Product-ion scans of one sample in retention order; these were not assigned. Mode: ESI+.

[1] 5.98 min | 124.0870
m/z|intensità
124.087|999
122.097|639
106.066|19
96.046|16
88.024|135
84.961|23
83.062|29
80.051|19
79.019|104
56.966|28

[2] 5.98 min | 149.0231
m/z|intensità
149.023|107
146.982|68
146.030|105
128.019|340
124.969|44
123.965|999
118.037|53
105.954|66
105.005|66
100.026|127
89.060|179
86.994|56
73.066|38
64.929|195

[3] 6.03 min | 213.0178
m/z|intensità
162.009|40
147.990|308
143.999|252
141.002|40
129.980|138
125.988|193
125.980|35
119.086|40
106.965|157
102.972|125
88.953|999
88.076|291
84.960|852
81.071|40

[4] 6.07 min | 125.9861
m/z|intensità
124.087|999
124.078|144
124.041|38
106.067|37
102.971|46
98.062|27
97.066|32
91.980|25
84.960|211
81.071|69
64.898|25
58.066|37
57.035|20

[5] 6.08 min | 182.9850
m/z|intensità
159.969|155
143.997|253
141.961|86
131.974|257
127.017|107
125.988|99
123.082|35
120.982|34
113.964|598
102.971|150
98.985|256
84.960|999
72.939|65
56.943|26

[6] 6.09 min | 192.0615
m/z|intensità
151.036|64
147.033|38
146.030|207
130.018|109
129.022|151
128.019|999
118.035|39
110.009|119
105.004|73
100.025|144
86.994|79
82.014|48
68.984|28
59.050|67

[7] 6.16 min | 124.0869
m/z|intensità
124.087|999
122.097|647
106.067|58
88.024|140
84.961|58
83.062|27
83.050|14
81.071|18
79.056|16
79.019|84
56.966|28

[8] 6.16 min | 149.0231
m/z|intensità
149.023|81
146.980|71
146.030|89
128.019|383
123.965|999
118.037|46
105.955|57
105.005|87
100.025|137
89.060|168
86.994|58
82.015|45
73.066|42
64.928|246

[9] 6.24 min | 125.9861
m/z|intensità
124.089|999
124.078|257
124.041|62
114.106|30
106.067|54
102.972|43
92.117|42
84.961|213
83.062|46
81.071|42
58.066|48

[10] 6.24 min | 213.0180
m/z|intensità
195.141|46
195.125|46
177.130|46
147.990|289
143.997|305
129.981|132
125.988|136
124.974|42
106.964|225
102.972|122
89.061|49
88.953|999
88.076|316
84.960|857

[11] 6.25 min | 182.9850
m/z|intensità
159.969|134
143.997|160
141.959|126
131.974|211
127.017|105
125.986|115
123.082|36
113.964|609
102.971|174
98.985|248
90.949|34
84.960|999
72.938|76
56.966|30

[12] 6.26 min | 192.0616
m/z|intensità
151.035|59
147.033|29
146.030|212
130.017|115
129.022|147
128.019|999
118.035|51
110.010|120
105.004|65
100.025|131
86.994|73
82.015|48
68.983|26
59.050|67

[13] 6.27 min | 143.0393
m/z|intensità
121.966|999
120.024|27
103.957|86
88.024|89
79.019|110
70.014|23
62.930|142
59.061|34

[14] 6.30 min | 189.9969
m/z|intensità
166.982|163
164.983|115
151.036|67
149.024|43
146.032|215
128.019|999
124.960|37
122.962|30
118.035|42
110.010|123
105.004|50
100.025|125
86.994|62
82.015|61

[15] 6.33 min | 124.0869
m/z|intensità
124.087|999
122.097|724
106.067|26
92.119|15
88.024|157
84.961|23
83.062|16
79.019|118
56.966|49

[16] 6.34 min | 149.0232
m/z|intensità
149.026|58
146.980|65
146.030|87
128.019|335
124.969|42
123.965|999
118.035|64
110.010|39
105.954|50
105.005|63
100.025|118
89.060|139
86.993|50
64.929|224

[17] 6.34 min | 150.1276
m/z|intensità
150.128|900
146.030|284
134.060|114
129.021|86
128.019|999
123.016|58
118.037|175
110.009|105
105.004|210
100.025|417
89.060|622
86.994|168
82.015|103
68.983|59

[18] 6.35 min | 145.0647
m/z|intensità
123.965|372
122.970|23
121.966|999
105.955|30
103.957|68
88.024|24
80.941|22
64.928|53
62.930|173

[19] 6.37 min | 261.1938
m/z|intensità
261.195|24
259.189|999
189.118|53
188.115|310
187.112|89
160.120|151
159.117|66
146.068|54
145.065|34
132.089|102
131.086|74
113.116|59
112.112|75
70.066|26

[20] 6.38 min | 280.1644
m/z|intensità
280.167|999
234.961|143
216.954|83
149.024|191
92.117|17
84.961|88
75.904|14
63.966|13
52.913|12

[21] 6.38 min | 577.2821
m/z|intensità
577.285|232
340.117|38
338.118|117
257.173|157
256.170|999
228.175|54
145.065|23

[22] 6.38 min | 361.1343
m/z|intensità
361.134|37
340.116|65
339.121|33
338.117|168
257.173|159
256.169|999
256.145|56
256.132|32
228.175|113
171.117|27
145.065|60

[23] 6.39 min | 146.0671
m/z|intensità
136.001|22
132.900|20
123.965|623
121.966|999
105.955|31
103.957|28
72.989|21
64.929|125
62.930|176

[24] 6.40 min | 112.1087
m/z|intensità
112.112|999
103.392|39
92.116|53
78.416|38
77.684|35
70.549|36
62.479|35
60.695|34
59.272|37
55.651|34

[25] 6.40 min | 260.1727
m/z|intensità
258.185|999
258.160|49
258.147|37
188.115|121
187.112|349
160.120|65
159.117|221
145.067|87
132.091|25
131.086|164
117.072|32
112.112|141
72.082|29
70.066|29

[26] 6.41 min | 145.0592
m/z|intensità
123.965|383
122.971|37
121.966|999
103.957|64
88.025|62
79.019|82
64.929|37
62.930|144

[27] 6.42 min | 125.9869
m/z|intensità
124.087|999
124.078|130
107.940|27
102.972|35
88.883|28
84.960|294
81.071|69
70.985|25
62.025|30
60.028|24

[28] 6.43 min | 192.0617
m/z|intensità
151.035|65
147.033|40
146.030|216
130.019|126
129.022|161
128.019|999
118.035|52
110.009|136
105.004|73
100.025|153
86.994|73
82.015|45
68.984|30
59.050|62

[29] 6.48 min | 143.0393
m/z|intensità
121.966|999
120.024|26
103.957|68
88.024|85
79.019|105
70.013|24
62.930|130
59.061|37

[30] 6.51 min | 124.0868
m/z|intensità
124.087|999
122.097|749
106.067|48
100.025|18
96.046|22
92.117|27
88.024|47
84.961|57
83.062|41
79.019|82
56.966|15

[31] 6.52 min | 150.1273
m/z|intensità
150.128|962
146.032|234
134.060|118
129.022|89
128.019|999
123.015|49
118.037|215
110.010|102
105.005|207
100.026|419
89.060|764
86.994|156
82.014|117
68.983|51

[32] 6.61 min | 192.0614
m/z|intensità
151.035|66
147.033|32
146.030|215
130.018|105
129.022|155
128.019|999
118.035|45
110.010|131
105.005|66
100.025|147
86.994|69
82.015|43
68.984|26
59.050|62

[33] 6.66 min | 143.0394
m/z|intensità
121.966|999
120.025|21
103.957|73
88.024|80
79.019|129
70.014|25
62.930|135
59.061|29

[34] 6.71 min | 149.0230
m/z|intensità
149.024|82
146.981|74
146.030|96
128.019|334
124.969|65
123.965|999
118.035|64
105.955|48
105.004|83
100.025|133
89.060|137
87.046|32
86.994|46
64.928|234

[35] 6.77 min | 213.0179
m/z|intensità
195.139|56
147.990|261
143.997|277
141.002|32
129.980|114
125.988|151
106.965|159
102.971|83
95.087|46
89.061|34
88.953|999
88.076|309
84.960|768
83.087|27

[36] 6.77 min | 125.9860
m/z|intensità
124.087|999
124.078|150
124.041|29
109.078|30
102.972|42
84.961|156
83.062|45
81.071|53
58.066|47

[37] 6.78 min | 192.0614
m/z|intensità
151.036|79
148.029|30
147.033|37
146.030|204
130.018|113
129.022|154
128.019|999
118.035|39
110.010|125
105.004|77
100.025|145
86.994|73
82.015|61
59.050|61

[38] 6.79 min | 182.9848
m/z|intensità
159.969|190
143.997|292
141.959|138
131.974|280
127.017|84
125.988|125
123.082|46
120.982|40
113.964|598
107.087|44
102.971|208
98.985|262
84.960|999
72.939|80

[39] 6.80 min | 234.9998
m/z|intensità
217.110|154
194.099|310
192.083|76
173.083|65
170.958|999
155.071|88
152.949|382
101.061|350

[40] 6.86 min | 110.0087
m/z|intensità
108.081|999
81.071|260
70.066|211
69.046|248

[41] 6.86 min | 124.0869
m/z|intensità
124.087|999
122.097|749
106.066|23
97.030|19
88.024|85
84.961|28
83.062|21
79.019|90
70.014|27
56.966|44

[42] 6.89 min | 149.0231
m/z|intensità
149.024|78
146.980|74
146.030|75
128.019|316
124.969|43
123.965|999
118.036|46
105.954|60
105.004|75
100.025|128
89.060|135
86.994|54
73.066|43
64.928|203

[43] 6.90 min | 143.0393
m/z|intensità
121.966|999
120.024|25
103.957|71
88.024|78
79.019|110
62.930|134
59.061|27
56.966|20

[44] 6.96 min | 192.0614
m/z|intensità
151.035|68
147.033|30
146.030|212
130.019|121
129.022|163
128.019|999
118.035|43
110.010|137
105.005|74
100.025|145
86.994|72
82.014|55
68.984|31
59.050|59

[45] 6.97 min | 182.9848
m/z|intensità
159.969|170
155.048|36
143.997|201
141.961|120
131.974|213
127.016|125
125.987|135
123.082|69
120.982|37
113.964|566
102.972|189
98.985|256
84.960|999
72.939|73

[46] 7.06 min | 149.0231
m/z|intensità
149.025|65
146.981|59
146.030|59
128.019|260
124.968|49
123.965|999
118.036|46
110.010|34
105.955|53
105.004|73
100.025|95
89.060|156
73.066|30
64.928|209

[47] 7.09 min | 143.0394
m/z|intensità
121.966|999
120.024|21
103.957|63
88.024|91
79.019|110
62.930|144
59.061|33

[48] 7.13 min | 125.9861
m/z|intensità
124.087|999
124.078|129
122.046|24
109.077|37
106.066|34
84.961|158
81.071|111
58.066|27

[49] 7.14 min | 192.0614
m/z|intensità
151.035|86
147.033|39
146.030|213
130.018|110
129.022|164
128.019|999
118.035|46
110.010|125
105.005|75
100.025|162
86.994|73
82.015|57
68.984|29
59.050|62

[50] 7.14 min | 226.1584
m/z|intensità
226.159|999
162.010|95
161.971|41
159.971|88
158.965|45
143.999|130
141.960|101
135.081|29
131.975|27
113.964|170
109.102|25
100.113|48
90.977|711
84.961|239

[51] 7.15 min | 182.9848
m/z|intensità
159.969|120
143.997|212
141.961|95
131.976|175
127.017|65
125.988|108
123.082|72
113.964|451
102.971|139
98.985|220
95.087|37
90.949|30
84.960|999
72.938|46

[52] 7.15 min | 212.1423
m/z|intensità
187.781|27
147.990|207
143.999|178
129.980|59
125.988|112
106.965|142
106.958|23
102.972|114
95.086|36
89.061|30
88.953|999
88.076|219
86.957|134
84.961|735

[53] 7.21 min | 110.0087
m/z|intensità
108.082|999
70.066|424
69.046|321
52.047|167

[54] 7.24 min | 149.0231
m/z|intensità
149.023|57
146.982|80
146.032|66
128.019|300
124.969|67
123.965|999
118.037|41
105.955|63
105.004|81
100.026|120
89.060|121
86.994|51
73.066|44
64.928|205

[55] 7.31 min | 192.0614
m/z|intensità
151.036|79
148.029|26
147.031|33
146.030|218
130.017|112
129.022|149
128.019|999
118.035|47
110.009|125
105.004|75
100.025|160
86.994|70
82.014|53
59.050|61

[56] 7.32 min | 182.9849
m/z|intensità
159.972|121
143.997|187
141.961|120
131.974|182
127.017|104
125.988|82
123.082|45
113.965|578
102.972|155
98.985|279
95.087|37
90.949|40
84.960|999
72.938|35

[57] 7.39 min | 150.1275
m/z|intensità
150.128|999
146.030|216
134.060|87
129.022|76
128.020|852
123.015|45
118.035|135
110.010|74
105.004|192
100.025|396
89.060|519
86.993|111
82.015|68
68.983|42

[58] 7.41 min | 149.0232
m/z|intensità
149.024|53
146.980|72
146.030|85
128.019|278
124.969|44
123.965|999
118.037|44
105.954|58
105.004|63
100.025|115
89.060|117
86.994|50
82.015|34
64.928|206

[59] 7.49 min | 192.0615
m/z|intensità
151.035|84
147.033|35
146.030|203
130.017|132
129.022|147
128.019|999
118.035|44
110.009|136
105.004|77
100.025|152
86.994|63
82.014|53
68.984|26
59.050|57

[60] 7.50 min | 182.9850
m/z|intensità
159.971|98
143.999|195
141.961|82
131.974|193
127.017|121
125.986|135
123.081|61
121.103|31
113.964|441
102.971|136
98.985|218
84.960|999
72.938|35
56.966|31

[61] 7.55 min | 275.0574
m/z|intensità
275.058|999
215.866|60
202.132|48
170.960|87
117.019|48
114.129|385
108.078|45
90.978|46
83.931|58

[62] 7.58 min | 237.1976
m/z|intensità
195.100|157
194.096|999
193.085|43
192.081|173

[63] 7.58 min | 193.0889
m/z|intensità
193.089|210
151.037|69
148.028|42
146.030|193
130.017|190
129.022|150
128.019|999
110.009|153
105.005|59
100.025|146
86.994|75
82.015|73
68.984|64
59.050|56

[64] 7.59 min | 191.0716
m/z|intensità
191.073|39
165.070|33
151.035|84
146.030|202
129.020|90
128.019|999
118.035|47
110.009|127
105.004|62
100.025|145
86.993|63
82.014|55
68.983|28
59.050|23

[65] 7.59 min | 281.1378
m/z|intensità
238.105|130
237.102|999
237.080|48
237.069|40
195.100|63
194.096|513
194.072|23
192.081|75

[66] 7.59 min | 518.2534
m/z|intensità
380.757|41
238.105|229
237.102|999
233.830|33
202.902|38
197.907|29
194.097|335
192.082|37
92.117|49

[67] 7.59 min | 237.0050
m/z|intensità
220.076|21
195.100|171
194.097|999
193.086|43
192.081|195

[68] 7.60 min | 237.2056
m/z|intensità
220.075|24
195.100|171
194.096|999
193.085|49
192.081|189

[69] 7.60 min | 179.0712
m/z|intensità
134.014|24
121.102|21
116.002|223
113.965|37
111.970|36
97.992|411
74.977|23
73.030|37
59.050|28
56.966|999

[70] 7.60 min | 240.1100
m/z|intensità
238.105|615
196.103|178
195.100|999
194.097|131
193.084|203
192.080|26

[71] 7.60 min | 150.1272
m/z|intensità
150.128|874
146.030|255
134.062|53
129.020|134
128.019|999
123.015|43
118.035|161
110.009|94
105.004|214
100.025|408
89.060|511
86.993|140
82.014|109
68.983|56

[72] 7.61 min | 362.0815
m/z|intensità
340.073|65
339.066|474
322.065|189
321.055|999
311.075|164
293.065|162
286.080|36
270.049|40
268.070|152
158.965|45
92.117|38
90.977|232
84.961|267
56.966|112

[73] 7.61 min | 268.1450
m/z|intensità
237.103|999
195.104|73
194.097|664
148.999|88
103.083|65
98.985|797
90.978|116
65.952|59
65.949|60
57.046|50

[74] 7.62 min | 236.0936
m/z|intensità
195.100|102
194.097|999
193.088|37
192.081|180

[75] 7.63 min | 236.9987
m/z|intensità
195.100|145
194.097|999
193.085|42
192.081|173

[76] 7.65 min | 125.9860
m/z|intensità
124.087|999
124.078|161
113.059|22
84.961|131
83.062|32
81.071|30
74.062|21
58.066|28
57.035|24

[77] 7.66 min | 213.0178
m/z|intensità
171.151|42
147.990|288
143.997|335
141.001|35
129.981|55
125.987|75
106.965|185
102.972|135
95.087|46
89.061|39
88.953|999
88.077|200
84.960|732
83.087|44

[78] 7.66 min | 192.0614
m/z|intensità
151.035|83
147.031|35
146.030|246
130.019|115
129.022|159
128.020|999
118.035|44
110.010|126
105.004|73
100.025|160
86.994|70
82.015|49
68.984|27
59.050|52

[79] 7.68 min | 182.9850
m/z|intensità
165.093|37
159.969|168
155.049|34
143.997|217
141.961|126
131.975|222
127.017|122
125.988|93
123.082|46
113.964|419
102.971|186
98.985|267
84.960|999
72.938|52

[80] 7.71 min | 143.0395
m/z|intensità
121.966|999
120.024|28
103.957|78
88.024|82
79.019|129
70.013|21
62.930|138
59.061|25

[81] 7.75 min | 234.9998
m/z|intensità
220.078|20
217.109|25
194.097|999
194.071|23
192.081|188
170.960|135
152.949|77
101.061|55

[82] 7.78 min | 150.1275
m/z|intensità
150.128|999
146.030|265
134.060|115
129.020|98
128.019|872
118.035|160
110.010|77
105.005|206
100.025|400
89.060|516
86.994|157
82.015|71
73.066|42
68.983|55

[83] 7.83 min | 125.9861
m/z|intensità
124.087|999
124.078|159
113.015|26
106.066|32
92.117|40
85.985|30
84.961|123
83.062|27
81.071|53
58.066|27

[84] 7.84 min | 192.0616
m/z|intensità
151.036|81
147.031|32
146.030|213
130.017|105
129.021|145
128.019|999
118.035|50
110.009|136
105.004|86
100.025|169
86.994|73
82.015|52
68.984|28
59.050|55

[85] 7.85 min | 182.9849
m/z|intensità
162.009|43
159.971|146
143.999|218
141.960|49
131.974|206
127.017|141
125.988|119
123.082|93
121.102|47
113.964|520
102.971|217
98.985|300
84.960|999
72.939|85

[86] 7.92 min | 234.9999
m/z|intensità
217.109|49
194.100|999
192.084|194
173.083|38
170.961|332
152.948|204
101.061|120
71.911|28
54.067|24

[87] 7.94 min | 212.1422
m/z|intensità
212.144|741
147.992|248
143.999|200
129.981|146
125.988|60
124.975|33
106.964|222
102.972|54
88.953|999
88.076|224
87.957|33
86.957|90
84.960|742
81.071|34

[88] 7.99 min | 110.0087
m/z|intensità
108.082|999
70.067|336
69.046|568
67.056|240

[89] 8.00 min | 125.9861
m/z|intensità
124.087|999
124.065|24
124.041|48
107.070|28
106.066|33
86.062|25
84.961|174
83.062|24
81.071|105
56.023|25

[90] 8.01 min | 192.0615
m/z|intensità
151.035|85
147.033|38
146.030|218
130.019|120
129.022|153
128.019|999
118.035|40
110.010|122
105.005|76
100.025|134
86.994|64
82.014|64
68.984|27
59.050|59

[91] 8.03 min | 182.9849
m/z|intensità
165.093|30
159.971|106
143.997|220
141.961|87
131.974|213
127.017|79
125.988|110
123.082|97
120.982|27
113.964|452
102.971|182
98.985|328
84.960|999
72.938|37

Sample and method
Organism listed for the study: Law enforcement seizures, Powder
Sample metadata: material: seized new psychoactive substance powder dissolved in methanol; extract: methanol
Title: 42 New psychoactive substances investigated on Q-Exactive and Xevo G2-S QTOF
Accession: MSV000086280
